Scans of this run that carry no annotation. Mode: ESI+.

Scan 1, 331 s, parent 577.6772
|M/Z|rel_int|
|---:|---:|
|102.067|0.27|
|124.080|0.39|
|133.086|1.00|
|144.076|0.31|
|146.093|0.18|
|155.099|0.19|
|166.090|0.25|
|177.112|0.66|
|188.103|0.11|
|221.138|0.18|

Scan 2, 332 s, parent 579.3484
|M/Z|rel_int|
|---:|---:|
|102.068|0.43|
|124.080|0.31|
|133.086|1.00|
|134.089|0.06|
|144.076|0.09|
|146.093|0.19|
|155.099|0.15|
|177.112|0.45|
|178.116|0.06|
|221.137|0.08|

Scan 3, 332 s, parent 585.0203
|M/Z|rel_int|
|---:|---:|
|102.068|0.36|
|124.080|0.38|
|133.086|1.00|
|144.076|0.28|
|146.093|0.17|
|155.099|0.18|
|166.090|0.20|
|168.106|0.10|
|177.112|0.83|
|221.138|0.16|

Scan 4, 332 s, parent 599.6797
|M/Z|rel_int|
|---:|---:|
|102.068|0.13|
|124.080|0.16|
|133.086|1.00|
|144.076|0.90|
|166.089|0.64|
|177.111|0.83|
|188.102|0.50|
|210.115|0.22|
|221.138|0.28|
|232.130|0.13|

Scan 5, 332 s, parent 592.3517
|M/Z|rel_int|
|---:|---:|
|102.068|0.18|
|124.080|0.18|
|133.086|1.00|
|144.077|0.54|
|146.093|0.13|
|155.098|0.13|
|166.090|0.35|
|177.112|0.63|
|188.103|0.18|
|221.138|0.23|

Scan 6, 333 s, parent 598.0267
|M/Z|rel_int|
|---:|---:|
|102.067|0.19|
|124.080|0.18|
|133.086|1.00|
|144.077|0.75|
|166.089|0.48|
|177.112|0.64|
|188.103|0.42|
|210.115|0.19|
|221.138|0.24|
|232.129|0.14|

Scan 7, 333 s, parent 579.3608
|M/Z|rel_int|
|---:|---:|
|102.070|0.35|
|115.077|0.07|
|117.092|0.07|
|124.083|0.38|
|133.088|1.00|
|134.092|0.08|
|146.095|0.19|
|155.102|0.11|
|177.115|0.45|
|221.141|0.07|

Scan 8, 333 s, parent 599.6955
|M/Z|rel_int|
|---:|---:|
|102.069|0.27|
|124.083|0.23|
|133.088|1.00|
|144.079|0.30|
|146.096|0.24|
|155.101|0.15|
|166.092|0.19|
|177.115|0.66|
|199.128|0.09|
|221.141|0.17|

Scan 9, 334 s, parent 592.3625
|M/Z|rel_int|
|---:|---:|
|102.069|0.43|
|124.083|0.32|
|131.072|0.06|
|133.088|1.00|
|144.078|0.06|
|146.096|0.30|
|155.101|0.16|
|175.099|0.07|
|177.115|0.45|
|221.142|0.06|

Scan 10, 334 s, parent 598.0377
|M/Z|rel_int|
|---:|---:|
|102.069|0.41|
|124.083|0.36|
|133.088|1.00|
|144.078|0.19|
|146.096|0.25|
|155.101|0.16|
|166.092|0.10|
|168.109|0.10|
|177.115|0.56|
|221.142|0.12|

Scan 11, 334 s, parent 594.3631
|M/Z|rel_int|
|---:|---:|
|102.070|0.45|
|124.083|0.33|
|131.073|0.05|
|133.088|1.00|
|134.092|0.05|
|146.096|0.17|
|155.101|0.18|
|168.109|0.05|
|177.115|0.41|
|221.141|0.06|

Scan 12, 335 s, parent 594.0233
|M/Z|rel_int|
|---:|---:|
|102.067|0.54|
|111.072|0.08|
|124.080|0.39|
|133.085|1.00|
|146.093|0.27|
|155.098|0.15|
|168.107|0.06|
|175.096|0.05|
|177.111|0.41|
|221.136|0.05|

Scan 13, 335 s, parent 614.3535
|M/Z|rel_int|
|---:|---:|
|102.067|0.27|
|124.080|0.26|
|133.085|1.00|
|144.076|0.45|
|146.093|0.18|
|155.098|0.19|
|166.090|0.24|
|177.111|0.76|
|188.102|0.22|
|221.137|0.22|

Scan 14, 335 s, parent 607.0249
|M/Z|rel_int|
|---:|---:|
|102.067|0.36|
|124.080|0.38|
|133.085|1.00|
|144.075|0.16|
|146.093|0.19|
|155.099|0.21|
|166.089|0.10|
|168.105|0.11|
|177.111|0.61|
|221.137|0.12|

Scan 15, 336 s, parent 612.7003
|M/Z|rel_int|
|---:|---:|
|102.067|0.31|
|124.080|0.25|
|133.085|1.00|
|144.076|0.10|
|146.092|0.21|
|155.098|0.13|
|166.089|0.09|
|168.105|0.06|
|177.111|0.58|
|221.137|0.13|

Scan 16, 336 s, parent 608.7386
|M/Z|rel_int|
|---:|---:|
|102.073|0.41|
|124.088|0.29|
|131.077|0.06|
|133.094|1.00|
|146.102|0.13|
|155.108|0.14|
|168.117|0.08|
|175.104|0.05|
|177.122|0.41|
|221.149|0.05|

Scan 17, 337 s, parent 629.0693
|M/Z|rel_int|
|---:|---:|
|102.073|0.18|
|124.088|0.25|
|133.094|1.00|
|144.086|0.49|
|146.102|0.15|
|155.108|0.14|
|166.099|0.51|
|177.122|0.81|
|188.114|0.23|
|221.151|0.25|

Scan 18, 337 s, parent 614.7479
|M/Z|rel_int|
|---:|---:|
|102.074|0.29|
|124.087|0.21|
|133.094|1.00|
|144.085|0.29|
|146.103|0.30|
|155.108|0.16|
|166.099|0.13|
|168.116|0.09|
|177.122|0.64|
|221.151|0.11|

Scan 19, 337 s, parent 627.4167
|M/Z|rel_int|
|---:|---:|
|102.073|0.35|
|124.088|0.28|
|133.094|1.00|
|134.097|0.12|
|144.085|0.23|
|146.102|0.26|
|155.108|0.22|
|166.099|0.16|
|177.122|0.66|
|221.151|0.26|

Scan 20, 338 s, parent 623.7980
|M/Z|rel_int|
|---:|---:|
|102.082|0.07|
|124.097|0.04|
|133.104|0.13|
|177.137|0.05|
|394.024|0.03|
|476.058|0.03|
|478.054|0.04|
|540.080|0.12|
|558.094|0.04|
|622.116|1.00|

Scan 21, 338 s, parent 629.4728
|M/Z|rel_int|
|---:|---:|
|102.082|0.40|
|124.098|0.34|
|131.088|0.08|
|133.104|1.00|
|144.096|0.21|
|146.114|0.22|
|155.121|0.15|
|166.112|0.15|
|177.136|0.73|
|221.168|0.19|

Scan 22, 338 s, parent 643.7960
|M/Z|rel_int|
|---:|---:|
|102.081|0.22|
|124.097|0.23|
|133.104|1.00|
|144.096|0.51|
|146.114|0.21|
|155.121|0.17|
|166.112|0.33|
|177.136|0.60|
|188.129|0.25|
|221.168|0.17|

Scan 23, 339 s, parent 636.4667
|M/Z|rel_int|
|---:|---:|
|102.081|0.31|
|124.097|0.27|
|133.104|1.00|
|144.096|0.08|
|146.113|0.16|
|155.120|0.17|
|166.113|0.09|
|175.119|0.07|
|177.136|0.44|
|221.168|0.07|

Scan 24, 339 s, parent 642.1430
|M/Z|rel_int|
|---:|---:|
|102.081|0.33|
|124.098|0.23|
|133.104|1.00|
|144.097|0.15|
|146.113|0.18|
|155.120|0.18|
|166.113|0.11|
|175.120|0.09|
|177.137|0.70|
|221.168|0.13|

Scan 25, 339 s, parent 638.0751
|M/Z|rel_int|
|---:|---:|
|102.071|0.44|
|117.096|0.07|
|124.085|0.32|
|131.074|0.06|
|133.091|1.00|
|146.099|0.24|
|155.104|0.12|
|166.095|0.07|
|175.102|0.07|
|177.118|0.41|

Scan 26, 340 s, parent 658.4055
|M/Z|rel_int|
|---:|---:|
|102.071|0.17|
|124.084|0.19|
|133.090|1.00|
|144.082|0.68|
|166.095|0.46|
|177.118|0.79|
|188.110|0.21|
|210.123|0.25|
|221.145|0.27|
|232.136|0.15|

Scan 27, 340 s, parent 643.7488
|M/Z|rel_int|
|---:|---:|
|102.071|0.42|
|124.085|0.47|
|133.090|1.00|
|144.082|0.39|
|146.098|0.23|
|155.104|0.26|
|166.095|0.22|
|168.112|0.14|
|177.117|0.76|
|221.145|0.18|

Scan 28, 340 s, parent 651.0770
|M/Z|rel_int|
|---:|---:|
|102.071|0.33|
|124.085|0.30|
|131.074|0.09|
|133.091|1.00|
|144.082|0.15|
|146.099|0.27|
|155.104|0.16|
|166.096|0.10|
|177.118|0.60|
|221.146|0.14|

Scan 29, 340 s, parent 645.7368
|M/Z|rel_int|
|---:|---:|
|102.071|0.29|
|124.085|0.39|
|131.076|0.12|
|133.091|1.00|
|144.082|0.23|
|146.100|0.20|
|155.104|0.16|
|166.095|0.18|
|177.117|0.64|
|221.144|0.12|

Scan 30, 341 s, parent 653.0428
|M/Z|rel_int|
|---:|---:|
|102.064|0.46|
|110.067|0.08|
|124.076|0.37|
|133.082|1.00|
|134.084|0.09|
|146.090|0.17|
|155.094|0.23|
|175.090|0.08|
|177.106|0.50|
|221.131|0.09|

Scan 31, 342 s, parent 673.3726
|M/Z|rel_int|
|---:|---:|
|102.064|0.27|
|124.076|0.21|
|133.082|1.00|
|144.072|0.68|
|146.089|0.21|
|166.084|0.47|
|177.107|0.92|
|188.097|0.33|
|210.109|0.20|
|221.132|0.25|

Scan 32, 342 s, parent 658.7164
|M/Z|rel_int|
|---:|---:|
|102.065|0.25|
|124.077|0.29|
|133.082|1.00|
|144.073|0.22|
|146.089|0.23|
|155.094|0.16|
|166.086|0.16|
|177.106|0.66|
|188.096|0.15|
|221.131|0.12|

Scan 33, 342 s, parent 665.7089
|M/Z|rel_int|
|---:|---:|
|102.064|0.44|
|124.077|0.33|
|133.082|1.00|
|144.072|0.08|
|146.089|0.34|
|155.094|0.29|
|168.101|0.07|
|175.090|0.09|
|177.106|0.59|
|221.131|0.12|

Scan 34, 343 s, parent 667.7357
|M/Z|rel_int|
|---:|---:|
|102.067|0.42|
|111.073|0.07|
|124.080|0.41|
|133.086|1.00|
|144.076|0.08|
|146.093|0.23|
|155.098|0.21|
|177.111|0.48|
|221.136|0.10|
|622.027|0.10|

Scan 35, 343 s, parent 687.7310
|M/Z|rel_int|
|---:|---:|
|102.067|0.17|
|124.080|0.24|
|133.086|1.00|
|144.076|0.61|
|155.099|0.16|
|166.089|0.56|
|177.111|0.81|
|188.102|0.30|
|210.114|0.16|
|221.138|0.32|

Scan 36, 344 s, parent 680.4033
|M/Z|rel_int|
|---:|---:|
|102.067|0.36|
|124.080|0.30|
|133.085|1.00|
|144.077|0.10|
|146.093|0.21|
|155.098|0.28|
|168.106|0.07|
|177.112|0.56|
|188.104|0.09|
|221.138|0.10|

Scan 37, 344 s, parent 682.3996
|M/Z|rel_int|
|---:|---:|
|102.066|0.43|
|124.078|0.43|
|131.068|0.07|
|133.083|1.00|
|134.086|0.08|
|146.090|0.24|
|155.096|0.19|
|175.092|0.07|
|177.108|0.53|
|221.135|0.13|

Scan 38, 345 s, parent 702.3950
|M/Z|rel_int|
|---:|---:|
|102.066|0.21|
|124.078|0.23|
|133.083|1.00|
|144.074|0.58|
|146.090|0.23|
|155.095|0.17|
|166.087|0.48|
|177.108|0.91|
|188.098|0.21|
|221.133|0.28|

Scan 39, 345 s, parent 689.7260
|M/Z|rel_int|
|---:|---:|
|102.066|0.39|
|110.068|0.21|
|124.080|0.20|
|129.099|0.21|
|133.083|1.00|
|144.074|0.31|
|155.095|0.16|
|166.088|0.20|
|177.108|0.77|
|221.133|0.35|

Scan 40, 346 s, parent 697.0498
|M/Z|rel_int|
|---:|---:|
|102.061|0.38|
|124.074|0.37|
|133.078|1.00|
|146.085|0.34|
|155.091|0.24|
|168.097|0.07|
|175.086|0.11|
|177.101|0.41|
|199.114|0.06|
|221.126|0.09|

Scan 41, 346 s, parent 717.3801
|M/Z|rel_int|
|---:|---:|
|102.061|0.21|
|124.074|0.23|
|133.078|1.00|
|144.069|0.46|
|146.085|0.25|
|155.091|0.18|
|166.080|0.41|
|177.102|0.77|
|188.092|0.28|
|221.125|0.31|

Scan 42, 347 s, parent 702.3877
|M/Z|rel_int|
|---:|---:|
|102.061|0.49|
|120.074|0.22|
|124.074|0.29|
|129.094|0.39|
|133.078|1.00|
|144.067|0.36|
|146.086|0.46|
|155.090|0.28|
|166.079|0.22|
|177.103|0.70|

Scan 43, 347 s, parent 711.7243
|M/Z|rel_int|
|---:|---:|
|102.061|0.46|
|124.073|0.39|
|129.094|0.09|
|133.078|1.00|
|144.069|0.09|
|146.086|0.18|
|155.090|0.22|
|175.086|0.09|
|177.102|0.59|
|221.125|0.10|

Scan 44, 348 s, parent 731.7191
|M/Z|rel_int|
|---:|---:|
|102.062|0.17|
|124.074|0.19|
|133.079|1.00|
|144.068|0.66|
|146.085|0.21|
|166.081|0.48|
|177.102|0.92|
|188.092|0.28|
|210.104|0.20|
|221.126|0.27|

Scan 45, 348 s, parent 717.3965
|M/Z|rel_int|
|---:|---:|
|102.062|0.26|
|124.073|0.26|
|129.095|0.30|
|133.078|1.00|
|146.084|0.32|
|155.090|0.21|
|166.080|0.31|
|177.102|0.68|
|188.092|0.18|
|199.116|0.20|

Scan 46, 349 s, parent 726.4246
|M/Z|rel_int|
|---:|---:|
|102.065|0.43|
|124.078|0.31|
|129.099|0.13|
|133.083|1.00|
|146.089|0.30|
|155.094|0.26|
|168.102|0.13|
|177.108|0.75|
|199.121|0.13|
|221.132|0.17|

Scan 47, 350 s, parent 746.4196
|M/Z|rel_int|
|---:|---:|
|102.065|0.18|
|124.078|0.20|
|133.083|1.00|
|144.073|0.27|
|146.090|0.21|
|155.096|0.16|
|166.086|0.34|
|177.108|0.60|
|188.098|0.14|
|221.133|0.17|

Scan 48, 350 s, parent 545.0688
|M/Z|rel_int|
|---:|---:|
|102.066|0.44|
|111.071|0.17|
|124.078|0.40|
|131.067|0.07|
|133.083|1.00|
|134.086|0.08|
|144.073|0.12|
|146.090|0.23|
|177.107|0.43|
|221.137|0.07|

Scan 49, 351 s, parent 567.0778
|M/Z|rel_int|
|---:|---:|
|102.065|0.48|
|124.078|0.34|
|133.083|1.00|
|134.086|0.07|
|144.074|0.08|
|146.090|0.21|
|155.095|0.14|
|166.086|0.07|
|177.108|0.46|
|221.133|0.10|

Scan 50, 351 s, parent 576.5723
|M/Z|rel_int|
|---:|---:|
|102.065|0.40|
|124.078|0.34|
|133.083|1.00|
|144.074|0.33|
|146.091|0.26|
|155.095|0.16|
|166.086|0.27|
|177.108|0.72|
|188.100|0.17|
|221.133|0.18|

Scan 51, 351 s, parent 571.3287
|M/Z|rel_int|
|---:|---:|
|102.065|0.36|
|124.078|0.38|
|131.066|0.06|
|133.083|1.00|
|144.073|0.20|
|146.090|0.23|
|155.095|0.16|
|166.087|0.10|
|177.108|0.54|
|221.133|0.11|

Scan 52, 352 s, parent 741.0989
|M/Z|rel_int|
|---:|---:|
|102.064|0.39|
|120.079|0.56|
|124.077|0.54|
|129.100|0.39|
|133.083|1.00|
|136.073|0.22|
|155.077|0.30|
|159.093|0.19|
|177.107|0.42|
|221.135|0.26|

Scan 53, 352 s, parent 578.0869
|M/Z|rel_int|
|---:|---:|
|102.066|0.48|
|124.078|0.32|
|133.083|1.00|
|134.087|0.06|
|144.073|0.06|
|146.091|0.21|
|155.096|0.19|
|168.103|0.06|
|177.108|0.50|
|221.134|0.08|

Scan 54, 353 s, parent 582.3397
|M/Z|rel_int|
|---:|---:|
|102.066|0.47|
|124.078|0.41|
|133.083|1.00|
|144.074|0.21|
|146.090|0.37|
|155.095|0.18|
|166.087|0.13|
|168.102|0.12|
|177.109|0.56|
|221.134|0.11|

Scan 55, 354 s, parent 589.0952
|M/Z|rel_int|
|---:|---:|
|102.066|0.50|
|124.078|0.38|
|133.084|1.00|
|134.086|0.06|
|144.074|0.06|
|146.091|0.22|
|155.096|0.15|
|168.104|0.06|
|177.108|0.41|
|221.134|0.07|

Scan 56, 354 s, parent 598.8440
|M/Z|rel_int|
|---:|---:|
|102.065|0.32|
|124.078|0.33|
|133.083|1.00|
|144.074|0.15|
|146.090|0.30|
|155.096|0.15|
|166.086|0.09|
|168.102|0.08|
|177.108|0.55|
|221.133|0.11|

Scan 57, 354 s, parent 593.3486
|M/Z|rel_int|
|---:|---:|
|102.065|0.40|
|124.078|0.33|
|133.083|1.00|
|144.074|0.14|
|146.091|0.22|
|155.096|0.11|
|166.086|0.11|
|177.108|0.48|
|221.132|0.10|
|393.200|0.09|

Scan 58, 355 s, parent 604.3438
|M/Z|rel_int|
|---:|---:|
|102.065|0.44|
|124.078|0.36|
|133.083|1.00|
|144.073|0.26|
|146.090|0.31|
|155.095|0.16|
|166.087|0.19|
|168.103|0.10|
|177.108|0.65|
|221.133|0.14|

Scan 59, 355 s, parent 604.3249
|M/Z|rel_int|
|---:|---:|
|102.060|0.49|
|124.072|0.39|
|133.077|1.00|
|144.066|0.23|
|146.083|0.24|
|155.088|0.19|
|166.078|0.15|
|168.095|0.11|
|177.099|0.67|
|221.123|0.12|

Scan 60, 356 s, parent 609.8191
|M/Z|rel_int|
|---:|---:|
|102.060|0.44|
|124.072|0.40|
|133.077|1.00|
|144.067|0.17|
|146.083|0.26|
|155.088|0.17|
|166.078|0.10|
|168.095|0.08|
|177.099|0.57|
|221.122|0.10|

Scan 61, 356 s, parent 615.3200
|M/Z|rel_int|
|---:|---:|
|102.060|0.38|
|124.072|0.35|
|133.076|1.00|
|144.066|0.23|
|146.083|0.29|
|155.087|0.13|
|166.078|0.15|
|177.099|0.66|
|188.089|0.11|
|221.122|0.14|

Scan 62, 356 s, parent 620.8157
|M/Z|rel_int|
|---:|---:|
|102.060|0.33|
|124.072|0.37|
|133.077|1.00|
|144.066|0.34|
|146.083|0.25|
|155.087|0.16|
|166.077|0.23|
|177.099|0.66|
|477.954|0.17|
|539.967|0.47|

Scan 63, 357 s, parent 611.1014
|M/Z|rel_int|
|---:|---:|
|102.064|0.55|
|117.087|0.05|
|124.077|0.40|
|133.082|1.00|
|134.084|0.08|
|146.089|0.22|
|155.094|0.15|
|168.102|0.06|
|175.092|0.09|
|177.106|0.52|

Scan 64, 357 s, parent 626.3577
|M/Z|rel_int|
|---:|---:|
|102.064|0.37|
|124.077|0.34|
|133.082|1.00|
|144.072|0.26|
|146.089|0.29|
|155.094|0.18|
|166.085|0.16|
|177.107|0.67|
|221.131|0.16|
|623.013|0.13|

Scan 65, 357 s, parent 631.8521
|M/Z|rel_int|
|---:|---:|
|102.064|0.26|
|124.077|0.32|
|133.082|1.00|
|144.072|0.27|
|146.089|0.25|
|155.094|0.12|
|166.085|0.23|
|177.107|0.64|
|188.096|0.12|
|221.132|0.16|

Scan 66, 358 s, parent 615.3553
|M/Z|rel_int|
|---:|---:|
|102.065|0.66|
|117.087|0.16|
|124.077|0.47|
|133.082|1.00|
|134.084|0.16|
|144.072|0.39|
|146.089|0.39|
|155.094|0.26|
|168.100|0.15|
|177.107|0.73|

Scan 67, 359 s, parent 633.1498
|M/Z|rel_int|
|---:|---:|
|102.070|0.41|
|117.094|0.05|
|124.084|0.36|
|131.073|0.06|
|133.090|1.00|
|134.093|0.05|
|146.097|0.20|
|155.102|0.14|
|177.117|0.42|
|221.144|0.08|

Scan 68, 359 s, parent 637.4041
|M/Z|rel_int|
|---:|---:|
|102.070|0.35|
|124.084|0.34|
|133.089|1.00|
|144.080|0.22|
|146.097|0.31|
|155.103|0.16|
|166.094|0.18|
|168.110|0.09|
|177.116|0.59|
|221.143|0.15|

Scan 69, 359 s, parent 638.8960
|M/Z|rel_int|
|---:|---:|
|102.070|0.36|
|124.084|0.38|
|133.089|1.00|
|144.080|0.17|
|146.097|0.24|
|155.103|0.14|
|166.093|0.15|
|177.117|0.58|
|188.109|0.08|
|221.143|0.14|

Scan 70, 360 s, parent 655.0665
|M/Z|rel_int|
|---:|---:|
|102.056|0.39|
|124.066|0.38|
|131.054|0.07|
|133.071|1.00|
|144.060|0.09|
|146.077|0.23|
|155.081|0.17|
|168.087|0.08|
|177.092|0.60|
|221.112|0.11|

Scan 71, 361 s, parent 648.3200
|M/Z|rel_int|
|---:|---:|
|102.056|0.47|
|124.066|0.39|
|133.071|1.00|
|144.060|0.30|
|146.077|0.37|
|155.081|0.16|
|166.071|0.15|
|168.087|0.13|
|177.092|0.71|
|221.112|0.15|

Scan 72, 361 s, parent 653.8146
|M/Z|rel_int|
|---:|---:|
|102.056|0.45|
|124.066|0.42|
|133.071|1.00|
|134.074|0.05|
|146.077|0.22|
|155.081|0.16|
|168.087|0.05|
|175.076|0.06|
|177.091|0.50|
|221.112|0.09|

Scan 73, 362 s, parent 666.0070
|M/Z|rel_int|
|---:|---:|
|102.045|0.49|
|117.065|0.07|
|124.053|0.39|
|133.057|1.00|
|134.060|0.06|
|146.061|0.27|
|155.064|0.23|
|168.070|0.06|
|177.073|0.53|
|221.090|0.06|

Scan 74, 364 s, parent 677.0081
|M/Z|rel_int|
|---:|---:|
|102.045|0.51|
|124.053|0.41|
|133.056|1.00|
|134.059|0.08|
|146.061|0.27|
|155.064|0.19|
|168.069|0.07|
|175.056|0.05|
|177.072|0.48|
|221.089|0.08|

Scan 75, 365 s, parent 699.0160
|M/Z|rel_int|
|---:|---:|
|102.045|0.49|
|117.064|0.07|
|124.053|0.43|
|131.040|0.07|
|133.056|1.00|
|146.061|0.26|
|155.064|0.22|
|168.068|0.06|
|177.072|0.58|
|221.088|0.10|

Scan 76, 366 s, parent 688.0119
|M/Z|rel_int|
|---:|---:|
|102.045|0.49|
|117.065|0.09|
|124.053|0.43|
|131.040|0.12|
|133.056|1.00|
|134.058|0.08|
|146.061|0.26|
|155.064|0.20|
|177.072|0.46|
|221.088|0.10|

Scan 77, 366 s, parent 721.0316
|M/Z|rel_int|
|---:|---:|
|102.046|0.45|
|124.054|0.42|
|131.042|0.05|
|133.058|1.00|
|146.062|0.25|
|155.065|0.20|
|168.070|0.08|
|175.058|0.07|
|177.074|0.54|
|221.091|0.11|

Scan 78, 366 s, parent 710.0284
|M/Z|rel_int|
|---:|---:|
|102.046|0.47|
|117.066|0.07|
|124.054|0.43|
|131.042|0.06|
|133.057|1.00|
|146.062|0.21|
|155.065|0.15|
|168.070|0.06|
|177.074|0.40|
|221.091|0.07|

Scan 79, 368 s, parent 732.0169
|M/Z|rel_int|
|---:|---:|
|102.043|0.51|
|117.063|0.06|
|124.051|0.43|
|133.054|1.00|
|134.057|0.06|
|146.058|0.26|
|155.061|0.18|
|168.066|0.07|
|177.069|0.48|
|221.084|0.08|

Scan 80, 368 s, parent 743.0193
|M/Z|rel_int|
|---:|---:|
|102.043|0.46|
|124.051|0.42|
|133.054|1.00|
|146.058|0.28|
|155.061|0.21|
|168.066|0.09|
|175.054|0.08|
|177.070|0.59|
|199.076|0.07|
|221.085|0.12|

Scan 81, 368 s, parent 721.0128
|M/Z|rel_int|
|---:|---:|
|102.043|0.53|
|124.050|0.53|
|133.054|1.00|
|146.058|0.31|
|155.061|0.27|
|159.062|0.08|
|168.066|0.11|
|177.069|0.47|
|199.075|0.09|
|221.085|0.11|

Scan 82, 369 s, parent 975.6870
|M/Z|rel_int|
|---:|---:|
|102.043|0.23|
|124.050|0.37|
|131.039|0.12|
|133.053|1.00|
|146.058|0.25|
|155.061|0.20|
|168.066|0.10|
|175.054|0.10|
|177.069|0.62|
|221.084|0.18|

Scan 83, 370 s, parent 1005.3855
|M/Z|rel_int|
|---:|---:|
|102.079|0.19|
|124.094|0.28|
|133.101|1.00|
|146.109|0.21|
|155.116|0.16|
|168.125|0.10|
|175.115|0.11|
|177.132|0.56|
|199.146|0.10|
|221.163|0.15|

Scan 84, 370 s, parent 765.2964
|M/Z|rel_int|
|---:|---:|
|102.079|0.45|
|124.095|0.43|
|133.101|1.00|
|146.110|0.29|
|155.116|0.22|
|168.125|0.09|
|175.115|0.07|
|177.132|0.56|
|199.147|0.07|
|221.163|0.11|

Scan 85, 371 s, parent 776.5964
|M/Z|rel_int|
|---:|---:|
|102.118|0.49|
|117.148|0.06|
|124.141|0.42|
|133.151|1.00|
|146.165|0.27|
|155.174|0.18|
|168.188|0.09|
|175.181|0.07|
|177.198|0.57|
|221.245|0.10|

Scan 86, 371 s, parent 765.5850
|M/Z|rel_int|
|---:|---:|
|102.117|0.48|
|117.148|0.08|
|124.141|0.43|
|133.151|1.00|
|146.164|0.30|
|155.174|0.21|
|168.188|0.08|
|175.180|0.07|
|177.198|0.54|
|221.245|0.09|

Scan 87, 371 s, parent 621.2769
|M/Z|rel_int|
|---:|---:|
|102.117|0.59|
|117.147|0.05|
|124.141|0.45|
|131.134|0.05|
|133.151|1.00|
|134.154|0.06|
|146.164|0.24|
|155.174|0.20|
|177.198|0.50|
|221.245|0.07|

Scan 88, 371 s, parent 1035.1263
|M/Z|rel_int|
|---:|---:|
|102.117|0.22|
|124.141|0.32|
|133.151|1.00|
|146.164|0.24|
|155.174|0.16|
|168.187|0.15|
|175.181|0.10|
|177.198|0.61|
|199.221|0.12|
|221.245|0.20|

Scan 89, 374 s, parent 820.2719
|M/Z|rel_int|
|---:|---:|
|102.071|0.41|
|124.085|0.43|
|131.074|0.08|
|133.091|1.00|
|146.098|0.30|
|155.104|0.22|
|168.112|0.09|
|175.102|0.08|
|177.118|0.63|
|221.145|0.12|

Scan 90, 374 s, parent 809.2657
|M/Z|rel_int|
|---:|---:|
|102.071|0.40|
|124.084|0.43|
|133.090|1.00|
|146.098|0.34|
|155.104|0.20|
|168.112|0.11|
|175.101|0.08|
|177.118|0.53|
|199.131|0.07|
|221.145|0.10|

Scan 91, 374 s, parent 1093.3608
|M/Z|rel_int|
|---:|---:|
|102.071|0.21|
|124.085|0.26|
|131.074|0.09|
|133.090|1.00|
|146.098|0.22|
|155.103|0.16|
|168.112|0.10|
|175.101|0.14|
|177.118|0.75|
|221.145|0.20|

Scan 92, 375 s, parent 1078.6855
|M/Z|rel_int|
|---:|---:|
|102.071|0.24|
|124.084|0.30|
|133.090|1.00|
|146.098|0.30|
|155.103|0.16|
|168.112|0.12|
|175.101|0.13|
|177.117|0.69|
|199.130|0.12|
|221.144|0.24|

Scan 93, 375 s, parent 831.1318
|M/Z|rel_int|
|---:|---:|
|102.053|0.46|
|117.074|0.09|
|124.063|0.42|
|133.067|1.00|
|146.072|0.28|
|155.076|0.20|
|168.082|0.11|
|177.086|0.58|
|199.095|0.09|
|221.106|0.10|

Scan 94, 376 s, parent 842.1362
|M/Z|rel_int|
|---:|---:|
|102.053|0.44|
|124.063|0.38|
|133.067|1.00|
|146.072|0.30|
|155.076|0.23|
|168.082|0.11|
|175.071|0.08|
|177.087|0.69|
|199.096|0.08|
|221.106|0.15|

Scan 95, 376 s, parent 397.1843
|M/Z|rel_int|
|---:|---:|
|98.083|0.35|
|114.946|0.24|
|133.064|1.00|
|166.990|0.25|
|188.045|0.25|
|195.037|0.33|
|256.150|0.41|
|340.918|0.41|
|370.760|0.27|
|373.913|0.26|

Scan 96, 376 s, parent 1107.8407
|M/Z|rel_int|
|---:|---:|
|102.053|0.19|
|117.074|0.12|
|124.062|0.27|
|131.051|0.16|
|133.067|1.00|
|146.072|0.26|
|155.076|0.16|
|168.082|0.12|
|177.086|0.61|
|221.106|0.23|

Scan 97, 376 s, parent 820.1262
|M/Z|rel_int|
|---:|---:|
|102.052|0.31|
|124.062|0.28|
|133.066|1.00|
|146.072|0.37|
|155.076|0.16|
|168.083|0.09|
|175.071|0.13|
|177.087|0.40|
|199.096|0.08|
|221.106|0.14|

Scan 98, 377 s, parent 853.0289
|M/Z|rel_int|
|---:|---:|
|102.039|0.41|
|124.046|0.40|
|131.034|0.09|
|133.049|1.00|
|146.053|0.33|
|155.056|0.20|
|168.059|0.12|
|175.047|0.08|
|177.063|0.56|
|221.077|0.13|

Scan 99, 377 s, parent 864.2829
|M/Z|rel_int|
|---:|---:|
|102.039|0.41|
|124.046|0.39|
|133.049|1.00|
|146.053|0.32|
|155.056|0.21|
|168.060|0.12|
|175.047|0.08|
|177.063|0.65|
|199.070|0.08|
|221.076|0.15|

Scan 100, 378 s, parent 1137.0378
|M/Z|rel_int|
|---:|---:|
|102.039|0.18|
|124.046|0.30|
|131.034|0.13|
|133.049|1.00|
|146.053|0.21|
|155.056|0.16|
|168.060|0.10|
|175.048|0.12|
|177.063|0.59|
|221.077|0.16|

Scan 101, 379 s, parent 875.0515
|M/Z|rel_int|
|---:|---:|
|102.041|0.42|
|124.049|0.40|
|131.036|0.08|
|133.052|1.00|
|146.056|0.30|
|155.058|0.21|
|168.063|0.11|
|177.066|0.58|
|199.073|0.10|
|221.081|0.13|

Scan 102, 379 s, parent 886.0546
|M/Z|rel_int|
|---:|---:|
|102.041|0.34|
|124.049|0.36|
|133.052|1.00|
|146.056|0.29|
|155.059|0.19|
|168.063|0.12|
|175.050|0.09|
|177.066|0.63|
|199.073|0.09|
|221.081|0.17|

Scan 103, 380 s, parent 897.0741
|M/Z|rel_int|
|---:|---:|
|102.043|0.35|
|117.062|0.08|
|124.051|0.39|
|133.054|1.00|
|146.058|0.28|
|155.061|0.19|
|168.066|0.10|
|175.053|0.08|
|177.069|0.54|
|221.084|0.12|

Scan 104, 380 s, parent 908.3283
|M/Z|rel_int|
|---:|---:|
|102.043|0.39|
|124.051|0.37|
|133.054|1.00|
|146.058|0.31|
|155.061|0.18|
|168.065|0.12|
|175.054|0.09|
|177.069|0.62|
|199.076|0.08|
|221.084|0.15|

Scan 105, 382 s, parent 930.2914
|M/Z|rel_int|
|---:|---:|
|102.038|0.28|
|124.045|0.36|
|133.048|1.00|
|146.051|0.27|
|155.053|0.18|
|168.058|0.11|
|175.045|0.10|
|177.061|0.62|
|199.067|0.09|
|221.074|0.19|

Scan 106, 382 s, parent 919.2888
|M/Z|rel_int|
|---:|---:|
|102.038|0.33|
|124.044|0.37|
|133.047|1.00|
|146.051|0.29|
|155.054|0.18|
|168.058|0.13|
|175.045|0.11|
|177.060|0.62|
|199.067|0.09|
|221.073|0.14|

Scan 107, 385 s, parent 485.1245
|M/Z|rel_int|
|---:|---:|
|89.028|0.11|
|102.032|0.62|
|124.037|0.55|
|133.040|1.00|
|134.042|0.14|
|146.043|0.24|
|155.041|0.33|
|174.011|0.13|
|177.052|0.38|
|221.062|0.10|

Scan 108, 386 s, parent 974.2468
|M/Z|rel_int|
|---:|---:|
|102.032|0.41|
|117.050|0.15|
|124.037|0.44|
|131.025|0.11|
|133.039|1.00|
|146.042|0.35|
|155.044|0.29|
|168.048|0.15|
|177.050|0.77|
|221.060|0.29|

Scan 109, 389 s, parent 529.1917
|M/Z|rel_int|
|---:|---:|
|102.043|0.58|
|124.050|0.39|
|133.053|1.00|
|146.058|0.37|
|155.061|0.13|
|166.049|0.06|
|175.053|0.07|
|177.069|0.35|
|221.083|0.09|
|437.126|0.08|

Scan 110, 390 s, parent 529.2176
|M/Z|rel_int|
|---:|---:|
|102.048|0.52|
|124.057|0.26|
|131.041|0.11|
|133.060|1.00|
|134.067|0.09|
|146.063|0.16|
|155.068|0.13|
|174.037|0.09|
|177.077|0.71|
|437.150|0.08|

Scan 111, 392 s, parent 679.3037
|M/Z|rel_int|
|---:|---:|
|102.051|0.43|
|110.054|0.39|
|120.061|0.30|
|129.082|0.53|
|133.065|0.79|
|136.053|0.25|
|146.071|0.37|
|159.067|0.25|
|177.084|1.00|
|186.094|0.28|

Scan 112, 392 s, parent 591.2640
|M/Z|rel_int|
|---:|---:|
|102.052|0.80|
|124.060|0.42|
|133.064|1.00|
|146.069|0.25|
|152.035|0.26|
|155.073|0.26|
|177.084|0.61|
|233.030|0.34|
|284.104|0.23|
|569.224|0.25|

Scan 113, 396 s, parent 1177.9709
|M/Z|rel_int|
|---:|---:|
|120.073|1.00|
|129.094|0.71|
|216.083|0.37|
|284.107|0.41|
|716.394|0.31|
|823.460|0.34|
|997.016|0.32|
|1047.037|0.38|
|1047.533|0.56|
|1048.037|0.31|

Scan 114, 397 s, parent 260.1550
|M/Z|rel_int|
|---:|---:|
|95.080|0.29|
|99.040|0.16|
|156.167|1.00|
|171.869|0.16|
|180.168|0.16|
|190.855|0.24|
|214.152|0.57|
|225.876|0.17|
|243.127|0.17|
|260.159|0.18|

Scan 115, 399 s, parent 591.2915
|M/Z|rel_int|
|---:|---:|
|124.072|0.10|
|133.081|0.11|
|152.050|0.06|
|177.106|0.20|
|180.094|0.36|
|299.126|0.10|
|301.141|1.00|
|302.143|0.23|
|303.155|0.15|
|466.208|0.06|

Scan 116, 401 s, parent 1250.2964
|M/Z|rel_int|
|---:|---:|
|110.075|0.27|
|120.084|0.91|
|129.106|0.73|
|136.079|1.00|
|183.156|0.36|
|189.129|0.31|
|211.149|0.30|
|284.131|0.48|
|656.859|0.25|
|730.905|0.24|

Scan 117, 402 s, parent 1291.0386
|M/Z|rel_int|
|---:|---:|
|110.074|0.51|
|120.084|1.00|
|129.105|0.82|
|136.079|0.77|
|141.106|0.38|
|143.121|0.39|
|201.128|0.44|
|226.127|0.45|
|229.126|0.33|
|284.131|0.56|

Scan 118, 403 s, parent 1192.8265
|M/Z|rel_int|
|---:|---:|
|110.068|0.39|
|120.077|0.96|
|129.098|1.00|
|136.070|0.30|
|189.119|0.28|
|191.111|0.23|
|200.097|0.21|
|284.115|0.47|
|285.115|0.22|
|684.839|0.26|

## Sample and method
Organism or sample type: Homo sapiens
Mass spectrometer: maXis
Preparation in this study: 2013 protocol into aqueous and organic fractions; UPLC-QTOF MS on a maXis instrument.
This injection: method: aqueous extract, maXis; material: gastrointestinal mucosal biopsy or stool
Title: Human dataset
